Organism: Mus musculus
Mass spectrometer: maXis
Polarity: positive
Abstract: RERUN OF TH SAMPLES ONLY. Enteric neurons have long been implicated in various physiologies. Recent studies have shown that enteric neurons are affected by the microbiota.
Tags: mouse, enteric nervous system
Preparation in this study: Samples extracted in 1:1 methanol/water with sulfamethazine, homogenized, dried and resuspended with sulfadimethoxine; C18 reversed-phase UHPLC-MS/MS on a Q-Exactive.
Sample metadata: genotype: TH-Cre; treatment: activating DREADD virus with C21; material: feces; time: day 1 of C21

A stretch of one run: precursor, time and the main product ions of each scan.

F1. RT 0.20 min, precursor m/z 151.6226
| m/z | intensité |
| :--- | :--- |
| 58.067 | 0.26 |
| 68.982 | 0.54 |
| 72.080 | 0.16 |
| 84.080 | 1.00 |
| 86.097 | 0.22 |
| 86.991 | 0.63 |
| 98.974 | 0.40 |
| 105.003 | 0.34 |
| 110.008 | 0.30 |
| 114.127 | 0.39 |
| 128.017 | 0.45 |
| 128.143 | 0.16 |
| 140.106 | 0.19 |
| 141.138 | 0.23 |

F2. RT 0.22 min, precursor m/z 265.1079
| m/z | intensité |
| :--- | :--- |
| 81.044 | 0.12 |
| 84.080 | 0.32 |
| 95.060 | 0.10 |
| 98.974 | 0.34 |
| 110.070 | 0.09 |
| 122.070 | 1.00 |
| 123.074 | 0.09 |
| 130.086 | 0.11 |
| 132.077 | 0.07 |
| 136.060 | 0.10 |
| 144.046 | 0.37 |
| 144.979 | 0.07 |
| 150.053 | 0.12 |
| 197.054 | 0.08 |

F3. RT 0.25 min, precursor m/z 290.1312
| m/z | intensité |
| :--- | :--- |
| 84.080 | 0.36 |
| 86.059 | 0.14 |
| 98.974 | 0.14 |
| 110.070 | 0.21 |
| 111.054 | 0.13 |
| 116.069 | 0.15 |
| 126.055 | 0.11 |
| 128.080 | 0.15 |
| 130.085 | 0.19 |
| 146.091 | 0.38 |
| 175.086 | 0.12 |
| 182.094 | 0.12 |
| 272.126 | 0.19 |
| 290.132 | 1.00 |

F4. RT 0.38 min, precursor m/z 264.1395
| m/z | intensité |
| :--- | :--- |
| 84.079 | 0.09 |
| 98.095 | 0.09 |
| 122.069 | 0.08 |
| 128.106 | 0.11 |
| 131.056 | 0.13 |
| 134.062 | 0.08 |
| 135.089 | 0.14 |
| 152.054 | 0.08 |
| 165.101 | 0.09 |
| 182.118 | 0.15 |
| 200.127 | 1.00 |
| 201.128 | 0.08 |
| 228.121 | 0.12 |
| 246.132 | 0.08 |

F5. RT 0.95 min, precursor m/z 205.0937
| m/z | intensité |
| :--- | :--- |
| 84.959 | 0.09 |
| 117.058 | 0.08 |
| 118.064 | 1.00 |
| 119.066 | 0.11 |
| 130.064 | 0.11 |
| 131.000 | 0.07 |
| 132.080 | 0.17 |
| 142.062 | 0.13 |
| 143.072 | 0.45 |
| 144.082 | 0.12 |
| 146.058 | 0.52 |
| 159.091 | 0.14 |
| 170.059 | 0.09 |
| 188.069 | 0.08 |

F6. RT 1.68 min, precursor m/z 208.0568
| m/z | intensité |
| :--- | :--- |
| 84.959 | 0.05 |
| 116.048 | 0.27 |
| 134.059 | 0.22 |
| 144.044 | 0.29 |
| 145.046 | 0.03 |
| 148.036 | 0.06 |
| 162.053 | 1.00 |
| 163.058 | 0.11 |

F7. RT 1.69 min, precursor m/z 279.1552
| m/z | intensité |
| :--- | :--- |
| 147.091 | 0.06 |
| 192.067 | 0.05 |
| 193.076 | 1.00 |
| 194.075 | 0.06 |
| 202.019 | 0.06 |
| 210.102 | 0.11 |
| 236.117 | 0.43 |
| 237.113 | 0.05 |
| 262.130 | 0.14 |
| 279.158 | 0.57 |

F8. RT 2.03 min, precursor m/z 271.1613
| m/z | intensité |
| :--- | :--- |
| 94.065 | 0.07 |
| 98.094 | 0.05 |
| 100.074 | 0.08 |
| 101.058 | 0.06 |
| 108.081 | 0.06 |
| 131.001 | 0.12 |
| 136.074 | 0.16 |
| 144.102 | 0.06 |
| 149.011 | 0.08 |
| 152.071 | 0.06 |
| 154.085 | 0.10 |
| 171.110 | 0.13 |
| 172.076 | 0.07 |
| 271.165 | 1.00 |

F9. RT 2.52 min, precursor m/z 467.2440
| m/z | intensité |
| :--- | :--- |
| 116.066 | 0.04 |
| 130.085 | 0.04 |
| 191.118 | 0.08 |
| 252.175 | 0.06 |
| 318.220 | 0.12 |
| 362.207 | 0.19 |
| 363.207 | 0.05 |
| 380.235 | 0.03 |
| 423.255 | 0.08 |
| 424.257 | 0.04 |
| 425.241 | 0.11 |
| 426.251 | 0.08 |
| 449.243 | 0.04 |
| 467.250 | 1.00 |

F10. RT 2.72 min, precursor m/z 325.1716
| m/z | intensité |
| :--- | :--- |
| 83.048 | 0.02 |
| 101.062 | 0.03 |
| 125.070 | 0.05 |
| 126.054 | 0.04 |
| 136.075 | 0.02 |
| 163.087 | 0.02 |
| 189.100 | 0.02 |
| 207.111 | 0.23 |
| 208.115 | 0.04 |
| 225.121 | 0.29 |
| 226.124 | 0.04 |
| 307.165 | 0.08 |
| 308.175 | 0.02 |
| 325.176 | 1.00 |

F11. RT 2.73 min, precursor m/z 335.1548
| m/z | intensité |
| :--- | :--- |
| 84.079 | 0.06 |
| 129.103 | 0.05 |
| 141.065 | 0.07 |
| 175.089 | 0.07 |
| 203.066 | 0.06 |
| 235.106 | 1.00 |
| 236.109 | 0.06 |
| 238.126 | 0.09 |
| 335.159 | 0.74 |

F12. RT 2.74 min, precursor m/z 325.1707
| m/z | intensité |
| :--- | :--- |
| 101.059 | 0.02 |
| 110.066 | 0.02 |
| 112.076 | 0.02 |
| 124.062 | 0.02 |
| 125.069 | 0.04 |
| 126.053 | 0.07 |
| 163.091 | 0.02 |
| 189.099 | 0.01 |
| 207.112 | 0.18 |
| 225.122 | 0.25 |
| 226.126 | 0.04 |
| 262.926 | 0.01 |
| 307.166 | 0.08 |
| 325.174 | 1.00 |

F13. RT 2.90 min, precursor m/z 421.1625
| m/z | intensité |
| :--- | :--- |
| 84.081 | 0.09 |
| 86.091 | 0.04 |
| 110.067 | 0.07 |
| 120.079 | 0.05 |
| 270.122 | 0.04 |
| 279.143 | 0.04 |
| 336.236 | 0.05 |
| 363.162 | 0.41 |
| 364.163 | 0.07 |
| 421.166 | 1.00 |

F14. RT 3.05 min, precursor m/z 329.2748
| m/z | intensité |
| :--- | :--- |
| 86.096 | 0.04 |
| 95.085 | 0.06 |
| 110.070 | 0.04 |
| 173.128 | 0.10 |
| 201.129 | 0.06 |
| 221.045 | 0.09 |
| 234.221 | 0.05 |
| 239.058 | 0.05 |
| 252.231 | 0.05 |
| 269.255 | 0.06 |
| 293.259 | 0.05 |
| 294.240 | 0.04 |
| 311.266 | 0.20 |
| 329.279 | 1.00 |

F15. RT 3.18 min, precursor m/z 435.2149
| m/z | intensité |
| :--- | :--- |
| 86.096 | 0.07 |
| 129.101 | 0.07 |
| 130.064 | 0.04 |
| 130.084 | 0.04 |
| 156.074 | 0.05 |
| 159.091 | 0.05 |
| 187.108 | 0.04 |
| 223.107 | 0.05 |
| 286.164 | 0.04 |
| 376.189 | 0.04 |
| 435.220 | 1.00 |

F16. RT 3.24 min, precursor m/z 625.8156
| m/z | intensité |
| :--- | :--- |
| 393.973 | 0.03 |
| 477.990 | 0.04 |
| 540.004 | 0.07 |
| 541.008 | 0.11 |
| 622.029 | 0.36 |
| 623.031 | 1.00 |
| 624.034 | 0.17 |

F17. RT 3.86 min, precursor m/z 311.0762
| m/z | intensité |
| :--- | :--- |
| 92.049 | 0.24 |
| 108.043 | 0.37 |
| 127.049 | 0.04 |
| 141.052 | 0.04 |
| 154.060 | 0.10 |
| 155.067 | 0.07 |
| 156.010 | 0.39 |
| 156.076 | 1.00 |
| 157.078 | 0.06 |
| 173.057 | 0.08 |
| 218.022 | 0.09 |
| 230.079 | 0.05 |
| 245.102 | 0.12 |
| 311.080 | 0.19 |

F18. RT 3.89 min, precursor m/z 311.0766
| m/z | intensité |
| :--- | :--- |
| 92.049 | 0.29 |
| 108.043 | 0.39 |
| 127.049 | 0.03 |
| 141.052 | 0.03 |
| 154.060 | 0.10 |
| 155.067 | 0.06 |
| 156.010 | 0.35 |
| 156.076 | 1.00 |
| 157.078 | 0.06 |
| 173.057 | 0.09 |
| 218.022 | 0.08 |
| 230.079 | 0.05 |
| 245.103 | 0.11 |
| 311.080 | 0.16 |

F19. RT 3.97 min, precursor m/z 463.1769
| m/z | intensité |
| :--- | :--- |
| 84.080 | 0.05 |
| 147.112 | 0.06 |
| 177.006 | 0.07 |
| 180.099 | 0.05 |
| 188.069 | 0.05 |
| 194.118 | 0.24 |
| 239.141 | 0.06 |
| 350.208 | 0.20 |
| 427.076 | 0.05 |
| 448.157 | 0.05 |
| 463.184 | 1.00 |

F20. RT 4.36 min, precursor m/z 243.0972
| m/z | intensité |
| :--- | :--- |
| 77.039 | 0.04 |
| 95.048 | 0.05 |
| 105.069 | 0.49 |
| 106.071 | 0.04 |
| 107.049 | 0.38 |
| 108.052 | 0.04 |
| 115.053 | 0.07 |
| 121.063 | 0.06 |
| 123.043 | 0.67 |
| 124.045 | 0.06 |
| 133.063 | 1.00 |
| 134.067 | 0.05 |
| 137.059 | 0.05 |
| 149.057 | 0.05 |

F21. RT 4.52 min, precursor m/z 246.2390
| m/z | intensité |
| :--- | :--- |
| 70.064 | 0.08 |
| 84.959 | 0.06 |
| 88.074 | 0.12 |
| 107.060 | 0.04 |
| 112.988 | 0.04 |
| 124.086 | 0.08 |
| 131.000 | 0.05 |
| 184.204 | 0.04 |
| 228.232 | 0.23 |
| 229.234 | 0.04 |
| 246.242 | 1.00 |

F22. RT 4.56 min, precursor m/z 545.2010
| m/z | intensité |
| :--- | :--- |
| 393.209 | 0.12 |
| 409.176 | 0.09 |
| 411.223 | 0.27 |
| 412.223 | 0.09 |
| 429.228 | 0.33 |
| 429.297 | 0.20 |
| 430.235 | 0.12 |
| 447.238 | 0.15 |
| 465.253 | 0.07 |
| 509.189 | 0.11 |
| 527.202 | 0.55 |
| 528.203 | 0.12 |
| 542.258 | 0.07 |
| 543.329 | 1.00 |

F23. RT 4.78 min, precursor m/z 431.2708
| m/z | intensité |
| :--- | :--- |
| 159.116 | 0.04 |
| 199.148 | 0.03 |
| 213.162 | 0.05 |
| 337.250 | 0.05 |
| 355.258 | 0.14 |
| 356.269 | 0.04 |
| 388.259 | 0.04 |
| 417.234 | 0.03 |
| 429.225 | 0.04 |
| 431.277 | 1.00 |

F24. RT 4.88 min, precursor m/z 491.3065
| m/z | intensité |
| :--- | :--- |
| 84.080 | 0.20 |
| 128.070 | 0.34 |
| 130.085 | 0.31 |
| 183.183 | 0.43 |
| 255.169 | 0.68 |
| 304.151 | 0.28 |
| 327.193 | 0.41 |
| 404.228 | 0.27 |
| 405.232 | 0.30 |
| 447.234 | 0.27 |
| 465.252 | 0.36 |
| 473.301 | 1.00 |
| 474.303 | 0.32 |
| 491.311 | 0.21 |

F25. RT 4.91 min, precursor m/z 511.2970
| m/z | intensité |
| :--- | :--- |
| 152.056 | 0.02 |
| 159.114 | 0.01 |
| 309.214 | 0.02 |
| 429.224 | 0.02 |
| 447.240 | 0.04 |
| 448.248 | 0.02 |
| 463.241 | 0.01 |
| 465.256 | 0.03 |
| 467.319 | 0.02 |
| 511.303 | 1.00 |

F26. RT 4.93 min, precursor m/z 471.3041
| m/z | intensité |
| :--- | :--- |
| 121.099 | 0.09 |
| 157.101 | 0.10 |
| 159.115 | 0.17 |
| 161.130 | 0.10 |
| 175.146 | 0.15 |
| 187.147 | 0.16 |
| 355.262 | 0.27 |
| 429.227 | 0.37 |
| 431.275 | 1.00 |
| 432.279 | 0.16 |
| 446.276 | 0.10 |
| 447.240 | 0.78 |
| 448.242 | 0.17 |
| 465.245 | 0.17 |

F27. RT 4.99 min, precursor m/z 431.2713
| m/z | intensité |
| :--- | :--- |
| 431.228 | 0.38 |
| 431.278 | 1.00 |

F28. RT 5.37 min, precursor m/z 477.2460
| m/z | intensité |
| :--- | :--- |
| 95.085 | 0.04 |
| 135.114 | 0.06 |
| 229.193 | 0.04 |
| 395.224 | 0.05 |
| 396.226 | 0.05 |
| 413.238 | 0.11 |
| 431.246 | 0.80 |
| 432.247 | 0.18 |
| 449.256 | 1.00 |
| 450.259 | 0.32 |
| 451.257 | 0.04 |
| 451.289 | 0.04 |
| 468.280 | 0.04 |
| 474.362 | 0.04 |

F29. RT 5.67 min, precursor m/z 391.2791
| m/z | intensité |
| :--- | :--- |
| 107.084 | 0.11 |
| 145.100 | 0.57 |
| 147.115 | 0.12 |
| 149.131 | 0.21 |
| 159.116 | 0.11 |
| 199.146 | 0.19 |
| 201.163 | 0.15 |
| 213.163 | 0.16 |
| 215.179 | 0.23 |
| 309.257 | 1.00 |
| 310.260 | 0.19 |
| 337.252 | 0.21 |
| 355.262 | 0.51 |
| 356.265 | 0.12 |

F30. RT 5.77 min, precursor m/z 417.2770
| m/z | intensité |
| :--- | :--- |
| 91.053 | 0.01 |
| 107.083 | 0.01 |
| 119.084 | 0.14 |
| 120.088 | 0.01 |
| 135.079 | 0.02 |
| 417.282 | 1.00 |

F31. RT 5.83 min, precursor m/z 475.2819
| m/z | intensité |
| :--- | :--- |
| 119.086 | 0.01 |
| 187.150 | 0.01 |
| 417.282 | 0.15 |
| 418.285 | 0.03 |
| 475.287 | 1.00 |

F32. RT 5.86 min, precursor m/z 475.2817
| m/z | intensité |
| :--- | :--- |
| 107.082 | 0.04 |
| 136.920 | 0.03 |
| 161.130 | 0.04 |
| 361.893 | 0.03 |
| 417.278 | 0.12 |
| 418.285 | 0.08 |
| 449.261 | 0.04 |
| 475.287 | 1.00 |

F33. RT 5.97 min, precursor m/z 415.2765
| m/z | intensité |
| :--- | :--- |
| 119.084 | 0.03 |
| 135.115 | 0.03 |
| 147.117 | 0.03 |
| 161.132 | 0.03 |
| 175.147 | 0.03 |
| 195.136 | 0.04 |
| 215.178 | 0.03 |
| 247.166 | 0.04 |
| 357.277 | 0.16 |
| 358.280 | 0.06 |
| 395.224 | 0.04 |
| 396.227 | 0.03 |
| 413.265 | 0.25 |
| 415.281 | 1.00 |

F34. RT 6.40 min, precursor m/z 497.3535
| m/z | intensité |
| :--- | :--- |
| 184.072 | 0.11 |
| 201.161 | 0.05 |
| 219.174 | 0.07 |
| 331.904 | 0.05 |
| 457.370 | 0.05 |
| 495.308 | 0.12 |
| 497.356 | 1.00 |

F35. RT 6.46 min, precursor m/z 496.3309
| m/z | intensité |
| :--- | :--- |
| 104.106 | 0.22 |
| 184.072 | 1.00 |
| 185.075 | 0.04 |
| 478.328 | 0.07 |

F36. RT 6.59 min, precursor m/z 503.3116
| m/z | intensité |
| :--- | :--- |
| 445.316 | 0.12 |
| 446.312 | 0.04 |
| 465.332 | 0.03 |
| 501.294 | 0.05 |
| 503.318 | 1.00 |

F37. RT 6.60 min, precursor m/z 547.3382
| m/z | intensité |
| :--- | :--- |
| 485.257 | 0.02 |
| 489.337 | 0.12 |
| 501.307 | 0.02 |
| 547.346 | 1.00 |

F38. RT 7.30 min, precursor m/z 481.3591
| m/z | intensité |
| :--- | :--- |
| 121.100 | 0.07 |
| 147.116 | 0.11 |
| 161.130 | 0.07 |
| 163.148 | 0.15 |
| 175.148 | 0.18 |
| 177.161 | 0.09 |
| 201.164 | 0.11 |
| 203.177 | 0.12 |
| 215.176 | 0.14 |
| 217.194 | 0.13 |
| 219.173 | 0.15 |
| 229.194 | 0.07 |
| 423.363 | 0.11 |
| 481.366 | 1.00 |

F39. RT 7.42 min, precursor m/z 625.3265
| m/z | intensité |
| :--- | :--- |
| 477.991 | 0.05 |
| 540.004 | 0.10 |
| 558.016 | 0.04 |
| 622.029 | 1.00 |
| 623.033 | 0.26 |
| 625.334 | 0.05 |

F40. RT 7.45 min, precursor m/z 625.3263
| m/z | intensité |
| :--- | :--- |
| 477.990 | 0.04 |
| 540.005 | 0.12 |
| 558.017 | 0.04 |
| 622.029 | 1.00 |
| 623.031 | 0.26 |

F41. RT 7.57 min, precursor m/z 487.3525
| m/z | intensité |
| :--- | :--- |
| 160.956 | 0.19 |
| 263.045 | 0.43 |
| 319.106 | 0.83 |
| 375.168 | 1.00 |
| 376.177 | 0.58 |

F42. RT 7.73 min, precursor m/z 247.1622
| m/z | intensité |
| :--- | :--- |
| 100.973 | 0.07 |
| 107.059 | 0.14 |
| 111.042 | 0.04 |
| 116.968 | 0.05 |
| 124.085 | 1.00 |
| 125.086 | 0.06 |
| 130.980 | 0.05 |
| 148.087 | 0.26 |
| 212.142 | 0.06 |

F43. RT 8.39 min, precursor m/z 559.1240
| m/z | intensité |
| :--- | :--- |
| 301.207 | 0.03 |
| 559.130 | 1.00 |

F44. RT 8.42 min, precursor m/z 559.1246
| m/z | intensité |
| :--- | :--- |
| 559.131 | 1.00 |
| 559.417 | 0.02 |

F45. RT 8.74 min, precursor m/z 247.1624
| m/z | intensité |
| :--- | :--- |
| 66.033 | 0.04 |
| 107.059 | 0.06 |
| 124.086 | 1.00 |
| 125.092 | 0.04 |
| 148.085 | 0.21 |
| 165.112 | 0.11 |

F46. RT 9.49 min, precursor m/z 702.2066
| m/z | intensité |
| :--- | :--- |
| 223.063 | 0.50 |
| 267.000 | 0.12 |
| 281.050 | 0.16 |
| 284.810 | 0.11 |
| 285.007 | 0.36 |
| 286.012 | 0.12 |
| 299.060 | 0.41 |
| 341.018 | 0.12 |
| 355.067 | 1.00 |
| 356.072 | 0.42 |
| 357.075 | 0.13 |
| 359.024 | 0.26 |
| 371.101 | 0.20 |
| 429.088 | 0.25 |

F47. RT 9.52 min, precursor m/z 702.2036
| m/z | intensité |
| :--- | :--- |
| 149.046 | 0.24 |
| 184.889 | 0.21 |
| 223.061 | 0.36 |
| 281.053 | 0.23 |
| 286.012 | 0.16 |
| 297.081 | 0.17 |
| 299.060 | 0.51 |
| 341.024 | 0.17 |
| 355.070 | 1.00 |
| 356.073 | 0.23 |
| 357.071 | 0.28 |
| 359.028 | 0.31 |
| 371.104 | 0.17 |
| 429.085 | 0.24 |

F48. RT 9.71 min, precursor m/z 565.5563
| m/z | intensité |
| :--- | :--- |
| 80.947 | 0.12 |
| 184.886 | 0.06 |
| 281.295 | 0.22 |
| 282.279 | 1.00 |
| 283.280 | 0.13 |
| 284.814 | 0.08 |
| 299.309 | 0.24 |
| 309.326 | 0.21 |
| 310.309 | 0.82 |
| 311.316 | 0.26 |
| 327.336 | 0.23 |
| 328.341 | 0.05 |
| 563.362 | 0.07 |

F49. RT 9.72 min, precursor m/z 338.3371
| m/z | intensité |
| :--- | :--- |
| 69.069 | 0.42 |
| 83.084 | 0.88 |
| 93.069 | 0.42 |
| 95.084 | 0.52 |
| 97.100 | 1.00 |
| 100.075 | 0.63 |
| 109.101 | 0.33 |
| 111.080 | 0.52 |
| 114.090 | 0.42 |
| 121.099 | 0.54 |
| 135.115 | 0.65 |
| 149.131 | 0.43 |
| 303.305 | 0.33 |
| 338.339 | 0.55 |

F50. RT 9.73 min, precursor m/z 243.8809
| m/z | intensité |
| :--- | :--- |
| 83.059 | 0.07 |
| 107.058 | 0.07 |
| 115.961 | 0.07 |
| 116.971 | 0.08 |
| 124.086 | 1.00 |
| 133.974 | 0.08 |
| 148.085 | 0.25 |
| 165.112 | 0.06 |
| 192.874 | 0.10 |
| 202.869 | 0.08 |
| 210.881 | 0.06 |
| 228.891 | 0.11 |
| 229.894 | 0.06 |
| 230.872 | 0.05 |

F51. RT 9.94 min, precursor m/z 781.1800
| m/z | intensité |
| :--- | :--- |
| 223.063 | 0.02 |
| 285.008 | 0.02 |
| 299.065 | 0.02 |
| 300.060 | 0.03 |
| 301.056 | 0.02 |
| 355.071 | 0.05 |
| 356.071 | 0.03 |
| 357.066 | 0.06 |
| 359.024 | 0.01 |
| 360.026 | 0.02 |
| 371.097 | 0.01 |
| 373.092 | 0.02 |
| 431.087 | 0.02 |
| 781.187 | 1.00 |

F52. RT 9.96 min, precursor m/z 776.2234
| m/z | intensité |
| :--- | :--- |
| 149.045 | 0.11 |
| 223.064 | 0.27 |
| 281.049 | 0.15 |
| 285.010 | 0.12 |
| 299.062 | 0.34 |
| 300.060 | 0.12 |
| 355.069 | 1.00 |
| 356.071 | 0.19 |
| 357.069 | 0.14 |
| 359.029 | 0.30 |
| 361.027 | 0.13 |
| 371.101 | 0.30 |
| 429.093 | 0.14 |
| 445.117 | 0.11 |

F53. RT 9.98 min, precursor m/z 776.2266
| m/z | intensité |
| :--- | :--- |
| 223.064 | 0.27 |
| 281.050 | 0.20 |
| 299.060 | 0.32 |
| 341.015 | 0.19 |
| 355.070 | 1.00 |
| 356.070 | 0.32 |
| 357.066 | 0.15 |
| 359.028 | 0.30 |
| 360.034 | 0.12 |
| 371.101 | 0.29 |
| 372.098 | 0.15 |
| 429.083 | 0.13 |
| 430.087 | 0.11 |
| 431.089 | 0.13 |

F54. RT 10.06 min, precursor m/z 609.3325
| m/z | intensité |
| :--- | :--- |
| 107.968 | 0.04 |
| 181.081 | 0.04 |
| 184.888 | 0.05 |
| 481.250 | 0.04 |
| 607.325 | 0.07 |
| 609.341 | 1.00 |

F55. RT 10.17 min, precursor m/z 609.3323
| m/z | intensité |
| :--- | :--- |
| 267.117 | 0.06 |
| 284.813 | 0.06 |
| 355.063 | 0.06 |
| 551.333 | 0.04 |
| 607.332 | 0.05 |
| 609.339 | 1.00 |

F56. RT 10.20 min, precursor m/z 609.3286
| m/z | intensité |
| :--- | :--- |
| 237.113 | 0.59 |
| 355.069 | 1.00 |
| 550.408 | 0.82 |
| 607.320 | 0.88 |

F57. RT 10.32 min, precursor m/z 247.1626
| m/z | intensité |
| :--- | :--- |
| 83.059 | 0.05 |
| 107.058 | 0.05 |
| 117.956 | 0.04 |
| 124.086 | 1.00 |
| 125.089 | 0.04 |
| 128.960 | 0.03 |
| 135.967 | 0.03 |
| 148.086 | 0.22 |
| 149.088 | 0.04 |
| 165.113 | 0.14 |
| 189.110 | 0.04 |
| 207.129 | 0.03 |
| 212.875 | 0.07 |
| 230.889 | 0.05 |

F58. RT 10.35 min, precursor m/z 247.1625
| m/z | intensité |
| :--- | :--- |
| 74.936 | 0.05 |
| 80.946 | 0.06 |
| 83.059 | 0.06 |
| 107.059 | 0.10 |
| 117.959 | 0.08 |
| 124.086 | 1.00 |
| 125.088 | 0.06 |
| 135.968 | 0.09 |
| 148.087 | 0.12 |
| 165.111 | 0.11 |
| 204.864 | 0.07 |
| 212.879 | 0.06 |

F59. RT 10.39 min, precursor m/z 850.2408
| m/z | intensité |
| :--- | :--- |
| 223.063 | 0.24 |
| 281.051 | 0.13 |
| 285.009 | 0.15 |
| 299.060 | 0.30 |
| 341.014 | 0.11 |
| 355.069 | 1.00 |
| 356.068 | 0.33 |
| 357.069 | 0.19 |
| 359.029 | 0.26 |
| 371.100 | 0.44 |
| 372.101 | 0.12 |
| 373.098 | 0.12 |
| 429.088 | 0.26 |
| 445.118 | 0.11 |

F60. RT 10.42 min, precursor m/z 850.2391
| m/z | intensité |
| :--- | :--- |
| 223.063 | 0.17 |
| 281.049 | 0.11 |
| 285.009 | 0.21 |
| 299.061 | 0.31 |
| 300.062 | 0.10 |
| 355.068 | 1.00 |
| 356.070 | 0.31 |
| 357.067 | 0.20 |
| 359.028 | 0.24 |
| 360.034 | 0.11 |
| 371.101 | 0.36 |
| 372.101 | 0.13 |
| 373.097 | 0.11 |
| 429.088 | 0.23 |
